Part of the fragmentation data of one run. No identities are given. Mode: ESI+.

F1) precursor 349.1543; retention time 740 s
m/z | 85.0648 | 145.0662 | 147.0802 | 157.0643 | 159.0816 | 171.0811 | 177.0575 | 185.0951 | 191.0692 | 198.1060 | 199.1181 | 201.0547 | 203.0707 | 215.0707 | 225.1297 | 227.1443 | 228.1488 | 229.0853 | 243.1377 | 253.1234 | 271.1335 | 272.1334
height | 9 | 9 | 11 | 9 | 11 | 23 | 9 | 20 | 21 | 10 | 10 | 11 | 14 | 27 | 8 | 97 | 17 | 14 | 9 | 18 | 100 | 12

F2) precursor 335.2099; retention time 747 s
m/z | 81.0701 | 91.0546 | 93.0694 | 95.0855 | 105.0686 | 107.0843 | 109.1008 | 119.0865 | 121.1014 | 131.0843 | 133.1029 | 135.1170 | 145.1015 | 157.1028 | 159.1154 | 161.1310 | 171.1119 | 173.1313 | 185.1309 | 197.1288 | 201.1662 | 271.2033
height | 51 | 19 | 60 | 27 | 35 | 58 | 15 | 28 | 100 | 28 | 17 | 67 | 24 | 17 | 40 | 47 | 13 | 13 | 16 | 15 | 15 | 16

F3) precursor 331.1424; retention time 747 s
m/z | 81.0699 | 93.0695 | 105.0696 | 157.0627 | 159.1135 | 171.0813 | 185.0958 | 198.1082 | 199.1126 | 201.0541 | 211.0740 | 215.0695 | 225.0918 | 225.1248 | 226.1308 | 227.1420 | 228.1434 | 229.0873 | 253.1228 | 254.1199 | 271.1316 | 272.1349
height | 14 | 10 | 11 | 11 | 13 | 43 | 100 | 10 | 32 | 23 | 18 | 41 | 10 | 22 | 11 | 54 | 11 | 53 | 96 | 37 | 71 | 12

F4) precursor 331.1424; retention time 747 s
m/z | 157.0654 | 167.0851 | 171.0816 | 183.0852 | 185.0970 | 186.1002 | 191.0649 | 197.0596 | 198.1020 | 199.1120 | 201.0551 | 201.0800 | 211.0750 | 215.0723 | 225.0956 | 225.1304 | 227.1428 | 229.0879 | 253.1226 | 254.1265 | 271.1333 | 272.1381
height | 28 | 9 | 34 | 14 | 81 | 12 | 10 | 10 | 11 | 34 | 10 | 9 | 22 | 32 | 9 | 19 | 54 | 57 | 100 | 21 | 84 | 19

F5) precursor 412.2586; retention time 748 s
m/z | 81.0719 | 93.0723 | 95.0845 | 105.0698 | 107.0845 | 119.0856 | 121.1022 | 135.1166 | 145.1032 | 149.1341 | 159.1145 | 161.1305 | 173.1311 | 185.1325 | 187.1473 | 201.1632 | 253.1914 | 271.2068 | 281.1933 | 289.2163 | 299.1998 | 317.2109
height | 26 | 29 | 32 | 25 | 29 | 40 | 100 | 74 | 22 | 17 | 56 | 69 | 21 | 20 | 18 | 26 | 31 | 33 | 21 | 19 | 43 | 20

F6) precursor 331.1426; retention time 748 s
m/z | 133.0997 | 157.0632 | 171.0795 | 172.0815 | 185.0967 | 186.1031 | 198.1063 | 199.1122 | 201.0527 | 209.1295 | 211.0734 | 215.0702 | 225.0911 | 225.1237 | 227.1443 | 229.0874 | 230.0872 | 243.1377 | 253.1229 | 254.1277 | 271.1354 | 272.1403
height | 9 | 15 | 26 | 8 | 69 | 13 | 11 | 31 | 14 | 7 | 21 | 24 | 8 | 21 | 32 | 39 | 7 | 9 | 100 | 19 | 57 | 7

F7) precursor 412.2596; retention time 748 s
m/z | 81.0703 | 91.0532 | 93.0720 | 95.0863 | 105.0705 | 119.0861 | 121.1019 | 133.1018 | 135.1183 | 145.1025 | 159.1166 | 161.1317 | 187.1515 | 197.1293 | 201.1652 | 213.1588 | 253.1942 | 271.2044 | 281.1890 | 289.2186 | 299.2042 | 300.1991
height | 30 | 14 | 14 | 12 | 19 | 43 | 100 | 17 | 49 | 19 | 34 | 47 | 15 | 14 | 16 | 14 | 17 | 23 | 16 | 16 | 22 | 12

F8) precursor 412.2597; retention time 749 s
m/z | 81.0695 | 93.0696 | 95.0885 | 119.0879 | 121.1003 | 123.1170 | 133.1007 | 135.1164 | 145.0998 | 147.1189 | 159.1181 | 161.1312 | 173.1326 | 187.1440 | 197.1218 | 215.1462 | 253.1963 | 259.1667 | 271.2029 | 299.1995 | 307.2231 | 335.2220
height | 20 | 34 | 22 | 55 | 100 | 18 | 21 | 49 | 27 | 19 | 46 | 47 | 18 | 21 | 18 | 20 | 24 | 18 | 36 | 28 | 17 | 24

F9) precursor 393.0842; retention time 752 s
m/z | 69.0670 | 77.0390 | 95.0866 | 105.0326 | 106.0364 | 121.1024 | 131.0913 | 133.0990 | 135.1150 | 143.0845 | 147.0793 | 153.0222 | 197.1422 | 199.0982 | 215.0686 | 215.1007 | 243.0667 | 257.1425 | 271.0625 | 299.2018 | 299.2901 | 314.1810
height | 6 | 10 | 7 | 100 | 9 | 5 | 5 | 5 | 6 | 5 | 4 | 10 | 5 | 5 | 16 | 8 | 9 | 5 | 8 | 12 | 5 | 5

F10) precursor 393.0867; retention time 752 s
m/z | 77.0390 | 81.0689 | 93.0703 | 97.0611 | 105.0327 | 106.0367 | 119.0794 | 133.1052 | 153.0185 | 161.0958 | 195.1294 | 201.1590 | 213.1284 | 243.0691 | 269.2233 | 270.1903 | 271.0623 | 283.2382 | 299.2021 | 313.1774 | 314.1812 | 331.1859
height | 11 | 5 | 6 | 6 | 100 | 9 | 5 | 5 | 10 | 5 | 5 | 5 | 5 | 15 | 5 | 7 | 10 | 5 | 10 | 8 | 5 | 8

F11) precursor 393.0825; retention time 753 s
m/z | 55.0578 | 77.0390 | 105.0349 | 106.0423 | 119.0846 | 121.0993 | 127.1211 | 135.1200 | 153.0170 | 177.0865 | 197.1262 | 198.1328 | 215.0752 | 243.0596 | 255.2150 | 269.1898 | 272.0911 | 299.1937 | 313.1758 | 314.1768 | 331.1858 | 376.2526
height | 7 | 9 | 100 | 9 | 8 | 10 | 6 | 6 | 19 | 7 | 8 | 8 | 8 | 21 | 6 | 10 | 6 | 11 | 11 | 7 | 10 | 11

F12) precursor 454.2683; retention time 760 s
m/z | 81.0706 | 93.0702 | 95.0856 | 105.0691 | 107.0844 | 119.0867 | 121.1003 | 131.0875 | 133.1022 | 145.1022 | 147.1160 | 157.1023 | 159.1181 | 161.1325 | 165.0916 | 197.1302 | 205.1203 | 231.1369 | 243.1391 | 253.1974 | 281.1969 | 299.1980
height | 68 | 33 | 29 | 30 | 46 | 40 | 45 | 21 | 88 | 54 | 45 | 23 | 100 | 31 | 25 | 30 | 23 | 44 | 21 | 73 | 27 | 95

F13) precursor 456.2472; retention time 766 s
m/z | 81.0696 | 93.0711 | 95.0478 | 95.0842 | 107.0867 | 119.0853 | 121.0992 | 133.1007 | 134.1075 | 145.1032 | 157.0985 | 159.1174 | 160.1203 | 249.1578 | 267.1738 | 268.1781 | 285.1837 | 295.1715 | 299.1942 | 313.1776 | 327.1927 | 345.2086
height | 31 | 27 | 16 | 17 | 15 | 23 | 15 | 100 | 18 | 16 | 15 | 74 | 17 | 15 | 52 | 17 | 16 | 31 | 27 | 20 | 20 | 40

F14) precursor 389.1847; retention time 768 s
m/z | 199.1131 | 209.0934 | 211.1080 | 213.1300 | 225.1297 | 227.1005 | 237.1219 | 239.1047 | 251.1426 | 255.1003 | 267.1748 | 268.1689 | 268.2162 | 269.1761 | 283.1387 | 293.1509 | 311.1630 | 312.1655 | 313.1833 | 329.1752 | 331.1876 | 371.1832
height | 11 | 13 | 10 | 11 | 13 | 11 | 16 | 17 | 31 | 16 | 100 | 25 | 11 | 10 | 11 | 36 | 54 | 19 | 20 | 11 | 13 | 10

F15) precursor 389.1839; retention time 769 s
m/z | 187.0738 | 209.0963 | 217.0851 | 223.1122 | 225.1323 | 241.1150 | 251.1399 | 253.1315 | 255.0980 | 257.1205 | 267.1736 | 268.1822 | 269.1835 | 270.1206 | 271.1352 | 283.1257 | 283.1666 | 293.1533 | 311.1621 | 312.1622 | 313.1780 | 329.1742
height | 12 | 11 | 10 | 20 | 13 | 10 | 25 | 15 | 16 | 13 | 100 | 15 | 22 | 12 | 18 | 11 | 11 | 28 | 62 | 16 | 31 | 22

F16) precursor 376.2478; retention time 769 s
m/z | 121.1004 | 180.0402 | 208.1402 | 209.1306 | 218.1160 | 219.1187 | 275.1725 | 292.2050 | 293.1866 | 293.2834 | 302.1853 | 303.1898 | 336.7867 | 358.2469
height | 13 | 9 | 10 | 14 | 13 | 11 | 13 | 66 | 55 | 10 | 100 | 14 | 10 | 12

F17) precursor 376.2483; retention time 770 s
m/z | 97.0635 | 107.0854 | 119.0448 | 125.0716 | 145.0989 | 149.0934 | 169.0036 | 177.0832 | 208.1423 | 209.1355 | 210.1180 | 217.0783 | 218.1375 | 275.1866 | 292.2013 | 293.1899 | 293.2936 | 294.1918 | 302.1874 | 303.1923 | 358.2444 | 359.2555
height | 6 | 9 | 8 | 6 | 6 | 7 | 6 | 8 | 7 | 29 | 9 | 6 | 6 | 22 | 70 | 81 | 10 | 14 | 100 | 17 | 19 | 8

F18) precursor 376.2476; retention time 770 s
m/z | 208.1437 | 209.1307 | 210.1207 | 218.1238 | 240.1291 | 275.1776 | 292.2000 | 293.1850 | 294.1865 | 302.1870 | 303.1872 | 358.2530 | 359.2471
height | 7 | 39 | 15 | 17 | 5 | 10 | 74 | 88 | 21 | 100 | 17 | 17 | 7

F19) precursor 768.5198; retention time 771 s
m/z | 209.0904 | 360.8307 | 375.0911 | 376.2565 | 377.2559 | 378.2683 | 393.2851 | 394.2863 | 394.4133 | 395.2984 | 395.4561 | 563.4472
height | 2 | 2 | 2 | 100 | 22 | 5 | 59 | 24 | 2 | 4 | 2 | 3

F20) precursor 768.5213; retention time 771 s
m/z | 376.2599 | 377.2549 | 378.2651 | 393.2832 | 394.2841 | 395.3073
height | 100 | 19 | 3 | 57 | 21 | 2

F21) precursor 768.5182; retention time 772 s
m/z | 376.2581 | 377.2658 | 378.2558 | 393.2854 | 394.2867 | 395.2784
height | 100 | 24 | 4 | 56 | 20 | 2

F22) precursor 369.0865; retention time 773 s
m/z | 115.0521 | 131.0512 | 135.0443 | 136.0485 | 143.0514 | 149.0269 | 151.0365 | 159.0457 | 160.0504 | 173.0588 | 174.0618 | 185.0649 | 187.0403 | 188.0508 | 199.0406 | 217.0533 | 218.0450 | 218.0970 | 219.0791 | 267.0619 | 267.1728 | 293.0744
height | 11 | 6 | 81 | 9 | 28 | 15 | 6 | 6 | 6 | 100 | 14 | 6 | 18 | 7 | 19 | 39 | 6 | 6 | 7 | 8 | 8 | 10

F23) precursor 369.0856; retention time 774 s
m/z | 115.0550 | 131.0489 | 135.0444 | 136.0456 | 143.0487 | 144.0525 | 145.0650 | 149.0245 | 151.0399 | 161.0633 | 173.0612 | 174.0622 | 185.0620 | 187.0400 | 199.0394 | 217.0473 | 218.0541 | 237.0580 | 267.0656 | 293.1357 | 294.0796 | 333.0722
height | 9 | 8 | 100 | 10 | 30 | 9 | 5 | 15 | 4 | 4 | 82 | 11 | 12 | 17 | 14 | 25 | 6 | 5 | 6 | 4 | 6 | 7

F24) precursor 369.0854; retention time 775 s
m/z | 115.0543 | 131.0473 | 135.0441 | 136.0479 | 143.0504 | 144.0522 | 145.0641 | 149.0236 | 150.0251 | 173.0596 | 174.0634 | 179.0326 | 185.0580 | 187.0383 | 199.0374 | 201.0507 | 217.0512 | 218.0488 | 235.0682 | 263.0736 | 267.0640 | 293.0790
height | 13 | 5 | 100 | 5 | 30 | 4 | 8 | 13 | 5 | 68 | 14 | 6 | 9 | 11 | 17 | 7 | 19 | 4 | 4 | 4 | 5 | 5

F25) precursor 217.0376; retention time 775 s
m/z | 66.0467 | 91.0585 | 93.0728 | 105.0688 | 115.0531 | 116.0589 | 141.0333 | 143.0497 | 145.0980 | 147.0448 | 155.0688 | 159.0423 | 173.0560 | 176.0593 | 187.0371 | 188.0604 | 189.0479 | 199.0455
height | 6 | 6 | 5 | 5 | 100 | 9 | 6 | 14 | 4 | 5 | 5 | 33 | 8 | 7 | 6 | 6 | 6 | 8

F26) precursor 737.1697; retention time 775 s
m/z | 135.0443 | 159.0451 | 173.0584 | 185.0567 | 203.0692 | 217.0493 | 218.0547 | 219.0597 | 229.0473 | 247.0593 | 248.0635 | 249.0676 | 267.0691 | 307.0978 | 351.0819 | 352.1002 | 369.0934
height | 28 | 2 | 5 | 4 | 6 | 57 | 8 | 5 | 12 | 100 | 11 | 3 | 4 | 4 | 26 | 5 | 10

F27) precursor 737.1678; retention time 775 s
m/z | 135.0435 | 173.0630 | 185.0598 | 199.0381 | 203.0671 | 217.0494 | 218.0555 | 229.0503 | 247.0593 | 248.0617 | 267.0664 | 268.0580 | 307.0957 | 339.0833 | 351.0851 | 352.0874 | 369.0974 | 370.1192
height | 25 | 5 | 6 | 2 | 7 | 70 | 7 | 9 | 100 | 16 | 7 | 2 | 4 | 4 | 26 | 6 | 9 | 2

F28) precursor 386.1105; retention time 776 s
m/z | 81.0314 | 115.0561 | 135.0434 | 136.0477 | 143.0484 | 145.0668 | 149.0210 | 151.0352 | 159.0445 | 173.0605 | 174.0618 | 185.0598 | 186.0585 | 187.0376 | 189.0546 | 199.0390 | 201.0563 | 217.0513 | 247.0627 | 289.9960 | 293.0842 | 321.0768
height | 5 | 12 | 100 | 5 | 18 | 5 | 11 | 7 | 9 | 64 | 7 | 12 | 5 | 13 | 5 | 20 | 8 | 58 | 7 | 4 | 10 | 5

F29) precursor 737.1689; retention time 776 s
m/z | 135.0443 | 136.0470 | 173.0593 | 185.0589 | 203.0697 | 217.0492 | 218.0549 | 219.0600 | 229.0489 | 247.0604 | 248.0622 | 267.0648 | 307.0946 | 351.0866 | 352.0871 | 369.0972 | 370.0982
height | 22 | 2 | 8 | 4 | 5 | 59 | 5 | 3 | 10 | 100 | 14 | 4 | 3 | 19 | 6 | 8 | 3

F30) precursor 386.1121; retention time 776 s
m/z | 135.0432 | 136.0499 | 143.0549 | 145.0658 | 149.0222 | 151.0363 | 159.0403 | 173.0594 | 174.0640 | 175.0328 | 185.0596 | 187.0428 | 189.0567 | 199.0381 | 217.0497 | 218.0574 | 219.0663 | 229.0569 | 247.0605 | 262.0692 | 293.0820 | 307.0878
height | 100 | 9 | 12 | 7 | 8 | 10 | 8 | 65 | 6 | 5 | 15 | 6 | 5 | 9 | 57 | 6 | 6 | 5 | 12 | 5 | 10 | 7

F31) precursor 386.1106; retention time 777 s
m/z | 115.0519 | 135.0432 | 136.0483 | 143.0447 | 145.0665 | 149.0259 | 159.0481 | 161.0567 | 173.0595 | 174.0614 | 185.0585 | 187.0445 | 189.0552 | 199.0365 | 199.0764 | 201.0547 | 203.0759 | 217.0502 | 218.0531 | 247.0611 | 248.0594 | 293.0744
height | 6 | 100 | 15 | 12 | 7 | 28 | 6 | 6 | 66 | 16 | 11 | 13 | 15 | 13 | 7 | 12 | 15 | 55 | 8 | 15 | 8 | 9

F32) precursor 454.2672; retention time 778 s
m/z | 81.0702 | 93.0697 | 95.0867 | 105.0704 | 107.0845 | 109.1001 | 119.0840 | 121.0994 | 133.1007 | 135.1155 | 145.0985 | 147.1160 | 157.1002 | 159.1168 | 161.1324 | 165.0890 | 197.1333 | 253.1980 | 254.1957 | 281.1861 | 299.2000 | 300.2047
height | 81 | 44 | 31 | 29 | 78 | 25 | 45 | 46 | 100 | 27 | 43 | 43 | 25 | 93 | 45 | 27 | 40 | 56 | 25 | 31 | 96 | 31

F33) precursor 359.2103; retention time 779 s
m/z | 79.0520 | 81.0698 | 91.0535 | 93.0699 | 105.0696 | 107.0871 | 117.0680 | 119.0858 | 121.1007 | 131.0832 | 133.0991 | 134.1080 | 145.1028 | 147.0812 | 157.1006 | 159.1185 | 161.1317 | 173.1315 | 183.1163 | 185.1377 | 197.1596 | 211.1530
height | 33 | 56 | 33 | 72 | 69 | 25 | 22 | 89 | 48 | 23 | 100 | 30 | 37 | 24 | 27 | 53 | 34 | 24 | 28 | 29 | 21 | 20

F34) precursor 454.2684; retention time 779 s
m/z | 81.0696 | 93.0718 | 95.0865 | 105.0678 | 107.0854 | 119.0860 | 121.1038 | 131.0854 | 133.1008 | 145.1012 | 147.1173 | 157.1015 | 159.1174 | 160.1208 | 161.1317 | 165.0998 | 171.1158 | 185.1320 | 231.1411 | 253.1936 | 281.1902 | 299.1988
height | 56 | 38 | 32 | 39 | 32 | 33 | 29 | 26 | 100 | 27 | 25 | 22 | 89 | 24 | 33 | 25 | 24 | 24 | 25 | 50 | 28 | 85

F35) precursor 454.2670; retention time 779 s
m/z | 81.0692 | 93.0693 | 95.0853 | 105.0697 | 107.0865 | 119.0849 | 121.1002 | 131.0856 | 133.1005 | 147.1167 | 157.1000 | 159.1177 | 161.1323 | 165.0891 | 185.1328 | 197.1318 | 199.1425 | 231.1355 | 253.1952 | 254.1982 | 281.1902 | 299.1976
height | 55 | 45 | 16 | 31 | 32 | 34 | 33 | 21 | 100 | 38 | 28 | 77 | 39 | 28 | 19 | 23 | 16 | 17 | 48 | 15 | 22 | 69

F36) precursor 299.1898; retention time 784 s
m/z | 79.0587 | 81.0707 | 95.0887 | 105.0719 | 119.0860 | 121.1006 | 159.1188 | 183.0785 | 197.0987 | 198.1013 | 210.1016 | 211.1114 | 212.1165 | 225.1268 | 226.1366 | 238.1358 | 239.1405 | 240.1505 | 252.1515 | 253.1582 | 281.1896 | 282.1928
height | 4 | 5 | 5 | 7 | 5 | 6 | 6 | 7 | 13 | 4 | 6 | 13 | 4 | 25 | 7 | 17 | 45 | 8 | 6 | 7 | 100 | 26

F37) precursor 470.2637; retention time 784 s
m/z | 81.0695 | 93.0698 | 95.0840 | 105.0711 | 107.0858 | 109.0986 | 119.0848 | 121.0999 | 131.0841 | 133.1019 | 145.1002 | 147.1124 | 157.0992 | 159.1164 | 161.1345 | 165.0879 | 171.1196 | 173.1336 | 197.1316 | 231.1332 | 253.2062 | 299.2001
height | 71 | 73 | 30 | 54 | 71 | 21 | 50 | 34 | 27 | 70 | 31 | 37 | 25 | 90 | 30 | 27 | 20 | 21 | 30 | 37 | 38 | 100

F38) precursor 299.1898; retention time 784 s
m/z | 69.0704 | 79.0552 | 81.0703 | 93.0686 | 105.0695 | 159.1167 | 183.0784 | 196.0878 | 197.0969 | 210.1029 | 211.1117 | 212.1189 | 225.1281 | 226.1362 | 238.1370 | 239.1455 | 240.1447 | 252.1484 | 253.1579 | 253.1909 | 281.1895 | 282.1950
height | 11 | 5 | 5 | 4 | 4 | 9 | 7 | 4 | 16 | 6 | 11 | 5 | 33 | 10 | 18 | 53 | 14 | 5 | 7 | 4 | 100 | 29

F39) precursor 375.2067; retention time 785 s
m/z | 77.0351 | 79.0546 | 81.0693 | 91.0519 | 93.0683 | 95.0548 | 95.0958 | 97.0623 | 105.0722 | 107.0834 | 117.0717 | 119.0848 | 121.0647 | 131.0849 | 133.0990 | 143.0846 | 145.0972 | 187.1038 | 219.1242 | 292.2043 | 293.1940 | 302.1889
height | 39 | 50 | 41 | 34 | 100 | 33 | 40 | 73 | 48 | 79 | 38 | 55 | 37 | 50 | 56 | 49 | 61 | 38 | 47 | 78 | 59 | 95

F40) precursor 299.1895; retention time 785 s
m/z | 69.0702 | 81.0681 | 93.0693 | 105.0691 | 119.0860 | 131.0801 | 159.1174 | 183.0792 | 197.0974 | 197.1303 | 211.1128 | 225.1268 | 226.1385 | 238.1332 | 239.1413 | 240.1485 | 252.1491 | 253.1980 | 256.1453 | 281.1886 | 282.1920 | 283.1960
height | 5 | 6 | 5 | 5 | 5 | 5 | 5 | 6 | 11 | 8 | 13 | 24 | 4 | 15 | 45 | 9 | 5 | 4 | 6 | 100 | 26 | 5

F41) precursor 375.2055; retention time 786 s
m/z | 79.0528 | 81.0693 | 91.0545 | 93.0686 | 95.0846 | 97.0634 | 105.0733 | 107.0872 | 111.0751 | 119.0894 | 121.0990 | 133.1065 | 135.0840 | 145.1060 | 159.1192 | 165.0894 | 171.1141 | 173.1296 | 213.1263 | 257.1685 | 293.1795 | 302.1843
height | 59 | 96 | 29 | 100 | 43 | 97 | 52 | 60 | 33 | 36 | 33 | 48 | 46 | 47 | 38 | 47 | 48 | 35 | 29 | 31 | 44 | 82

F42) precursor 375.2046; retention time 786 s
m/z | 79.0614 | 81.0709 | 91.0537 | 93.0696 | 95.0869 | 97.0665 | 105.0694 | 107.0849 | 109.0986 | 111.0811 | 119.0865 | 121.0591 | 121.1017 | 131.0895 | 135.0795 | 147.0986 | 159.1174 | 173.0580 | 187.1120 | 189.1261 | 293.1967 | 302.1849
height | 39 | 57 | 39 | 100 | 45 | 40 | 72 | 43 | 39 | 37 | 70 | 32 | 54 | 41 | 38 | 35 | 41 | 29 | 33 | 35 | 34 | 53

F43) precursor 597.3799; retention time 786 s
m/z | 179.1018 | 197.0217 | 281.1915 | 295.2117 | 297.1844 | 299.2003 | 300.2048 | 311.2329 | 313.2054 | 314.2574 | 493.2856 | 541.3289 | 542.3297
height | 6 | 4 | 7 | 4 | 7 | 100 | 30 | 9 | 9 | 5 | 5 | 14 | 6

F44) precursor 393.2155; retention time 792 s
m/z | 83.0519 | 95.0525 | 107.0977 | 119.0852 | 121.1025 | 123.0407 | 133.1018 | 163.0709 | 173.0892 | 175.1517 | 187.1461 | 191.1478 | 201.1289 | 219.1376 | 247.1403 | 251.1587 | 255.1661 | 297.1738 | 376.2590 | 377.2662 | 378.2631 | 378.3203
height | 5 | 7 | 7 | 6 | 5 | 4 | 12 | 4 | 4 | 10 | 5 | 11 | 11 | 10 | 5 | 4 | 10 | 10 | 100 | 17 | 4 | 5

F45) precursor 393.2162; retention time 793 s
m/z | 95.0518 | 95.0831 | 113.0992 | 119.0854 | 133.1016 | 163.1445 | 175.1500 | 191.1419 | 192.1466 | 201.1298 | 202.1265 | 209.1496 | 219.1393 | 237.1506 | 251.1644 | 269.1824 | 297.1680 | 305.2116 | 315.2053 | 376.2611 | 377.2575 | 378.2686
height | 8 | 4 | 4 | 7 | 12 | 4 | 10 | 29 | 9 | 18 | 5 | 7 | 19 | 5 | 6 | 4 | 15 | 5 | 5 | 100 | 24 | 5

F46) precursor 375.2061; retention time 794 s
m/z | 67.0550 | 83.0495 | 95.0488 | 95.0831 | 109.0984 | 119.0886 | 123.1130 | 133.0983 | 191.1431 | 192.1492 | 193.1575 | 195.1083 | 201.1261 | 202.1281 | 203.1257 | 219.1347 | 255.1779 | 269.1876 | 297.1917 | 315.2007 | 316.2062 | 334.2095
height | 16 | 53 | 100 | 12 | 11 | 10 | 12 | 18 | 33 | 10 | 10 | 11 | 41 | 14 | 11 | 19 | 10 | 14 | 10 | 32 | 10 | 10

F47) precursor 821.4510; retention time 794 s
m/z | 113.0987 | 175.1478 | 201.1280 | 203.1480 | 255.1602 | 281.1679 | 297.1732 | 297.2379 | 297.2769 | 298.1760 | 309.1706 | 310.1680 | 315.1978 | 316.1908 | 333.2072 | 334.2131 | 357.2049 | 375.2185 | 376.2246 | 393.2291 | 394.2284 | 411.2422
height | 9 | 6 | 6 | 6 | 7 | 7 | 46 | 9 | 6 | 7 | 17 | 9 | 20 | 6 | 17 | 8 | 22 | 100 | 20 | 36 | 10 | 8

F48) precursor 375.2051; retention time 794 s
m/z | 67.0544 | 81.0677 | 83.0488 | 95.0492 | 95.0846 | 96.0518 | 111.0400 | 113.0986 | 121.1007 | 131.0847 | 133.1007 | 135.1176 | 161.0928 | 175.1483 | 177.1224 | 191.1469 | 201.1286 | 202.1363 | 219.1358 | 297.1882 | 302.1903 | 315.2015
height | 19 | 8 | 61 | 100 | 16 | 9 | 8 | 11 | 11 | 10 | 15 | 11 | 9 | 20 | 13 | 25 | 61 | 11 | 9 | 10 | 9 | 38

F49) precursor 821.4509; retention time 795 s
m/z | 113.0965 | 114.0980 | 119.0858 | 175.1467 | 201.1260 | 203.1467 | 205.1538 | 297.1753 | 298.1692 | 309.1679 | 310.1719 | 315.1979 | 323.2005 | 333.2049 | 334.2110 | 357.2068 | 358.2097 | 375.2155 | 376.2218 | 393.2281 | 394.2425 | 411.2348
height | 19 | 7 | 7 | 9 | 12 | 7 | 7 | 46 | 12 | 26 | 8 | 32 | 6 | 21 | 7 | 18 | 6 | 100 | 20 | 44 | 14 | 7

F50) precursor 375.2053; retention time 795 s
m/z | 67.0551 | 81.0701 | 83.0486 | 95.0495 | 95.0845 | 96.0516 | 113.0977 | 119.0835 | 123.1155 | 133.1024 | 173.1349 | 175.1521 | 191.1434 | 192.1513 | 201.1270 | 202.1323 | 213.1223 | 231.1321 | 269.1925 | 297.1859 | 315.1963 | 316.1937
height | 11 | 7 | 69 | 100 | 14 | 9 | 8 | 16 | 7 | 12 | 8 | 12 | 21 | 9 | 56 | 14 | 7 | 7 | 9 | 12 | 21 | 12

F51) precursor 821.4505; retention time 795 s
m/z | 113.0990 | 175.1515 | 201.1288 | 203.1451 | 231.1365 | 251.1651 | 255.1621 | 297.1755 | 298.1768 | 309.1693 | 315.1907 | 323.1907 | 333.2149 | 334.2136 | 357.2040 | 358.2042 | 375.2176 | 376.2231 | 377.2231 | 393.2271 | 394.2240 | 411.2372
height | 16 | 8 | 10 | 7 | 5 | 6 | 5 | 66 | 16 | 27 | 34 | 8 | 14 | 5 | 16 | 6 | 100 | 24 | 5 | 54 | 22 | 7

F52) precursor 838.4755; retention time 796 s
m/z | 95.0463 | 113.0946 | 201.1506 | 205.1572 | 297.1736 | 305.1721 | 309.1714 | 315.1948 | 316.2128 | 317.2218 | 323.1852 | 333.2126 | 357.2071 | 375.2172 | 376.2247 | 376.2801 | 393.2297 | 394.2318 | 411.2350 | 412.2415 | 428.2595 | 429.2614
height | 5 | 6 | 5 | 6 | 16 | 5 | 13 | 17 | 6 | 5 | 5 | 16 | 13 | 57 | 17 | 6 | 100 | 26 | 86 | 29 | 62 | 19

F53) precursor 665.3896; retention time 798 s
m/z | 111.1168 | 145.0661 | 159.0822 | 177.0543 | 189.0552 | 190.0591 | 191.0702 | 203.0708 | 204.0756 | 205.0865 | 217.0899 | 219.0981 | 231.1009 | 245.1160 | 259.1320 | 260.1383 | 271.2063 | 297.1854 | 315.1948 | 316.1982 | 333.2054 | 334.2075
height | 4 | 7 | 3 | 12 | 51 | 6 | 29 | 56 | 10 | 13 | 5 | 5 | 11 | 13 | 28 | 4 | 6 | 7 | 100 | 24 | 34 | 7

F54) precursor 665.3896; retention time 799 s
m/z | 125.1312 | 145.0649 | 159.0788 | 177.0552 | 189.0548 | 190.0582 | 191.0708 | 203.0698 | 204.0733 | 205.0844 | 217.0867 | 231.1008 | 245.1173 | 259.1332 | 260.1363 | 271.2041 | 297.1808 | 315.1955 | 316.1983 | 317.2005 | 333.2065 | 334.2082
height | 4 | 5 | 5 | 9 | 53 | 8 | 30 | 52 | 6 | 11 | 7 | 13 | 11 | 23 | 4 | 5 | 8 | 100 | 20 | 4 | 32 | 5

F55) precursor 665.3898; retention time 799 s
m/z | 125.1303 | 145.0650 | 159.0788 | 177.0554 | 189.0549 | 190.0592 | 191.0696 | 192.0721 | 203.0708 | 204.0739 | 205.0851 | 217.0862 | 231.1024 | 245.1180 | 259.1327 | 260.1399 | 271.2052 | 297.1849 | 315.1957 | 316.2012 | 333.2049 | 334.2089
height | 5 | 6 | 5 | 12 | 59 | 7 | 34 | 4 | 56 | 7 | 10 | 8 | 8 | 12 | 27 | 4 | 5 | 6 | 100 | 22 | 31 | 6

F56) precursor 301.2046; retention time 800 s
m/z | 69.0693 | 81.0719 | 121.0631 | 147.0831 | 159.0816 | 161.0975 | 171.0797 | 173.0961 | 175.1115 | 185.0975 | 187.1162 | 199.1114 | 201.1265 | 212.1222 | 213.1267 | 214.1321 | 215.1446 | 227.1430 | 228.1519 | 241.1629 | 283.2087 | 284.2151
height | 18 | 13 | 23 | 16 | 46 | 36 | 22 | 62 | 77 | 74 | 15 | 59 | 26 | 14 | 66 | 16 | 92 | 88 | 16 | 24 | 100 | 20

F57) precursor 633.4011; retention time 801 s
m/z | 159.0829 | 173.0941 | 177.1639 | 203.0651 | 213.1264 | 227.1395 | 228.1459 | 283.2046 | 284.2094 | 301.2069 | 473.2775 | 474.2735 | 487.2997 | 491.3032 | 559.3365 | 560.3629 | 597.3928 | 598.3890 | 615.4023 | 616.4081 | 616.4768 | 617.4153
height | 18 | 8 | 6 | 7 | 9 | 28 | 6 | 90 | 19 | 10 | 16 | 8 | 6 | 8 | 20 | 10 | 24 | 9 | 100 | 53 | 16 | 11

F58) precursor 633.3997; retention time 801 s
m/z | 109.1006 | 159.0816 | 177.1615 | 213.1333 | 215.1438 | 227.1419 | 228.1497 | 229.1553 | 283.2050 | 284.2069 | 301.2159 | 455.2631 | 473.2722 | 474.2675 | 491.2780 | 559.3452 | 560.3475 | 597.3949 | 598.3983 | 615.4038 | 616.4108 | 617.4082
height | 7 | 30 | 7 | 8 | 6 | 33 | 6 | 6 | 99 | 36 | 7 | 7 | 14 | 14 | 9 | 22 | 14 | 29 | 13 | 100 | 67 | 15

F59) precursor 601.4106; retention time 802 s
m/z | 161.0966 | 173.0970 | 175.1103 | 187.1090 | 213.1335 | 215.1417 | 225.1270 | 227.1433 | 229.1625 | 231.1349 | 241.1578 | 245.1564 | 269.1906 | 281.1872 | 283.2038 | 297.2210 | 299.2007 | 565.4079 | 566.4005 | 583.4113 | 584.4158 | 585.4105
height | 11 | 8 | 5 | 6 | 8 | 12 | 6 | 13 | 11 | 7 | 10 | 13 | 8 | 10 | 11 | 12 | 10 | 38 | 22 | 100 | 44 | 7

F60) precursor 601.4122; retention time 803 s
m/z | 159.0790 | 161.1016 | 173.0993 | 213.1261 | 215.1419 | 225.1205 | 227.1429 | 229.1574 | 241.1582 | 269.1851 | 281.1891 | 283.2036 | 297.2190 | 299.2095 | 459.3010 | 565.4072 | 566.4095 | 567.4015 | 583.4139 | 584.4176 | 585.4175 | 601.4170
height | 7 | 8 | 8 | 9 | 10 | 7 | 8 | 12 | 12 | 9 | 13 | 16 | 14 | 14 | 6 | 44 | 21 | 6 | 100 | 39 | 7 | 28

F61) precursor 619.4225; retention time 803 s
m/z | 161.0976 | 175.1132 | 213.1275 | 215.1429 | 225.1261 | 227.1439 | 229.1589 | 241.1609 | 245.1539 | 269.1900 | 281.1895 | 283.2057 | 284.2098 | 297.2181 | 299.2016 | 301.2185 | 565.4014 | 566.4059 | 583.4123 | 584.4218 | 601.4193 | 602.4338
height | 11 | 11 | 13 | 16 | 13 | 41 | 19 | 13 | 30 | 14 | 15 | 63 | 17 | 16 | 11 | 14 | 54 | 21 | 100 | 44 | 29 | 12

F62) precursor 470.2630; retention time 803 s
m/z | 81.0695 | 91.0533 | 93.0703 | 95.0848 | 105.0705 | 107.0851 | 119.0849 | 121.0995 | 131.0883 | 133.1017 | 145.0992 | 147.1134 | 157.0987 | 159.1175 | 161.1329 | 197.1319 | 231.1392 | 243.1387 | 253.1955 | 281.1873 | 299.2009 | 359.2211
height | 59 | 20 | 72 | 18 | 49 | 47 | 53 | 36 | 19 | 100 | 40 | 35 | 22 | 77 | 26 | 30 | 22 | 24 | 44 | 41 | 63 | 19

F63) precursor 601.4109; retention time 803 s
m/z | 159.0819 | 161.0986 | 171.0788 | 173.0953 | 175.1124 | 213.1270 | 215.1432 | 225.1316 | 227.1420 | 229.1567 | 241.1584 | 245.1521 | 269.1988 | 281.1910 | 283.2115 | 297.2210 | 299.2024 | 565.4044 | 566.4029 | 583.4131 | 584.4130 | 585.4146
height | 8 | 9 | 7 | 9 | 8 | 7 | 8 | 9 | 10 | 15 | 13 | 10 | 7 | 10 | 14 | 15 | 10 | 44 | 17 | 100 | 55 | 7

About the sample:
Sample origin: Eremophila acrida
Mass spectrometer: micrOTOF-Q II
Preparation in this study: Leaf material extracted (weight normalised), 50% acetonitrile extract, LC-MS/MS on micrOTOF-Q II, used for feature-based molecular networking.
Setting: eremean
Material: leaf extract
Phylogenetic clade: h12
Project: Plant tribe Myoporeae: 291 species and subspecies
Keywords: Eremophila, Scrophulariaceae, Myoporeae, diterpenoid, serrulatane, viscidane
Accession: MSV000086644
